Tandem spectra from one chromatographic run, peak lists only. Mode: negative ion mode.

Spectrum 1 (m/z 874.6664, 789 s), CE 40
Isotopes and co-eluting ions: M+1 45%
Mass|I
61.987|999
78.958|79
797.655|58

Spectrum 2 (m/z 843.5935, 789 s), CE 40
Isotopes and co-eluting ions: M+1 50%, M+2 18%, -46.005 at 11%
Mass|I
115.919|999
158.975|212
78.958|151
783.642|82
99.924|33

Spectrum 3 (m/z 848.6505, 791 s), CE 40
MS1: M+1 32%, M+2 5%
Mass|I
61.987|999
78.958|207
771.640|56
798.664|52
168.042|44

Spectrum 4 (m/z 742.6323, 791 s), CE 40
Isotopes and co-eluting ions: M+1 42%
Mass|I
61.987|999

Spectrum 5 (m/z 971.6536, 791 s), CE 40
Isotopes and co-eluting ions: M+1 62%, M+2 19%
Mass|I
115.919|999
158.974|284

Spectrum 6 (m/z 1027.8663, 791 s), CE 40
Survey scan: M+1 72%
Mass|I
699.608|999
981.852|644
325.185|585
326.186|453
150.043|411
75.900|389

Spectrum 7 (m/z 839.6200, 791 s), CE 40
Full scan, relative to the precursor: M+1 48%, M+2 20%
Mass|I
115.919|999
158.974|231
116.927|31

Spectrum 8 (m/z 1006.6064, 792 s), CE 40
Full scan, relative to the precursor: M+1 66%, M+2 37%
Mass|I
90.932|999
91.930|644
149.936|463
78.957|449
325.188|410
193.926|407
900.569|243
378.401|204
146.921|203
123.850|189

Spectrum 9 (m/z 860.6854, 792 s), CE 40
Mass|I
115.919|999
78.958|370
800.660|266
158.974|232
116.920|205
309.280|114
337.313|63
168.042|62
255.232|62
159.975|61

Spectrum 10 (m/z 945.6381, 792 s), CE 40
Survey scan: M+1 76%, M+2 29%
Mass|I
115.919|999
158.975|290

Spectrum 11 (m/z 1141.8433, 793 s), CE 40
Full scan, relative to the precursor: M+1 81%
Mass|I
115.919|999
158.974|251
99.924|55
116.927|30

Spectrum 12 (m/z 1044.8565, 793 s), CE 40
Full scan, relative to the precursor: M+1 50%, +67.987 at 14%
Mass|I
193.051|999
302.335|914
575.575|910
566.371|853
472.098|823
309.691|821
348.172|818
115.920|806
116.876|762

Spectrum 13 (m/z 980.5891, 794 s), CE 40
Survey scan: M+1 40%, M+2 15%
Mass|I
90.932|999
149.936|899
91.930|820
193.927|643
78.958|622
90.922|354
93.945|274
146.922|247
192.929|246
107.925|204

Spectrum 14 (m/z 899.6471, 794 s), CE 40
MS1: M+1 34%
Mass|I
112.984|999
78.958|172
790.568|147
248.979|134
76.939|130
181.883|125
124.167|113
63.033|106

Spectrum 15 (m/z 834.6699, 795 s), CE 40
Mass|I
78.958|999
283.264|961
774.636|665
255.233|238
168.042|168
311.295|147
80.962|111
773.644|72
772.639|48
170.047|40

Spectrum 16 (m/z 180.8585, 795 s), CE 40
Mass|I
180.858|999
79.956|45
163.887|37
136.983|33
132.989|25
92.993|24
164.895|22
140.995|20
161.001|19
68.994|13

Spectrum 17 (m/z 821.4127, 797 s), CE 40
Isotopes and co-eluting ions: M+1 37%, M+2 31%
Mass|I
78.958|999
771.641|570
789.423|308
168.042|192
218.920|157
162.893|117
720.325|101
285.345|97
166.000|94
115.919|89

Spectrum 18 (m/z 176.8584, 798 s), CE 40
Mass|I
176.858|999
92.994|185
159.884|146
160.892|95
113.001|30
128.995|29
115.919|27
156.990|22
116.995|20
137.001|17

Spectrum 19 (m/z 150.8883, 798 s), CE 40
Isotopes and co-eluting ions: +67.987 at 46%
Mass|I
118.898|999
150.889|163
115.920|34

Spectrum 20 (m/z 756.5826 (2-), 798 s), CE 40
Mass|I
756.585|999
280.236|849
279.233|845
281.239|346
140.011|73
493.351|52
494.357|51
283.265|37
309.281|31
307.265|29

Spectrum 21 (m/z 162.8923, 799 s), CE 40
Mass|I
162.893|999
92.994|144
145.890|68
142.991|66
116.920|39
118.992|30
68.994|19
94.993|12
143.010|9
91.018|9

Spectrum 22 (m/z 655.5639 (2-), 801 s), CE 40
Mass|I
441.699|999
713.062|959
100.128|856
119.184|772

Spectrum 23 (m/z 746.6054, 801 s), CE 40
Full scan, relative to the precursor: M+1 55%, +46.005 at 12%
Mass|I
61.987|999
283.265|334

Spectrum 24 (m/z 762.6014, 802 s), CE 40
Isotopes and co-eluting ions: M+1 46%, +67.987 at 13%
Mass|I
61.987|999
255.233|52

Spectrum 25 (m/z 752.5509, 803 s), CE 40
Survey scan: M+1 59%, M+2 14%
Mass|I
115.919|999
158.974|208
99.924|34
669.044|33
116.927|30

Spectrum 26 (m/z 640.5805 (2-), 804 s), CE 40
Mass|I
594.575|999
689.825|122
407.020|104
572.104|102
268.147|102
769.281|92
524.401|91
115.920|89
142.411|88
610.609|86

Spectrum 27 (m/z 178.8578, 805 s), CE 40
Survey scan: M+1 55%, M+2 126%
Mass|I
178.858|999
161.885|195
162.892|93
92.994|45
116.920|31
134.987|30
90.997|28
130.991|26
159.005|15
158.987|12

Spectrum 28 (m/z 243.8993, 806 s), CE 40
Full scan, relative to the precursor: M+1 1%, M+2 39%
Mass|I
61.987|999
197.906|221
243.900|199
159.893|50

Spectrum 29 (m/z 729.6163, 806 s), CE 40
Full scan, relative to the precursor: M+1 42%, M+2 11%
Mass|I
537.923|999
290.970|963
351.354|931
283.116|905
159.182|879
188.205|839
50.972|809
71.968|802

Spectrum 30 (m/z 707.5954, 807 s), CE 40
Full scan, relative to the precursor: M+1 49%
Mass|I
61.987|999

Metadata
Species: Mus musculus
MS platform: Thermo Q Exactive Plus Orbitrap
Preparation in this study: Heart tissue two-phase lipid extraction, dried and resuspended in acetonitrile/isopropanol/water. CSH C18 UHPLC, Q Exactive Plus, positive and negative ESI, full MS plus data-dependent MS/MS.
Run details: genotype: Fgf21 floxed control (wild type); treatment: sham surgery (control); time: 8 weeks post-surgery; method: negative ion mode, reversed phase C18; material: heart
Dataset: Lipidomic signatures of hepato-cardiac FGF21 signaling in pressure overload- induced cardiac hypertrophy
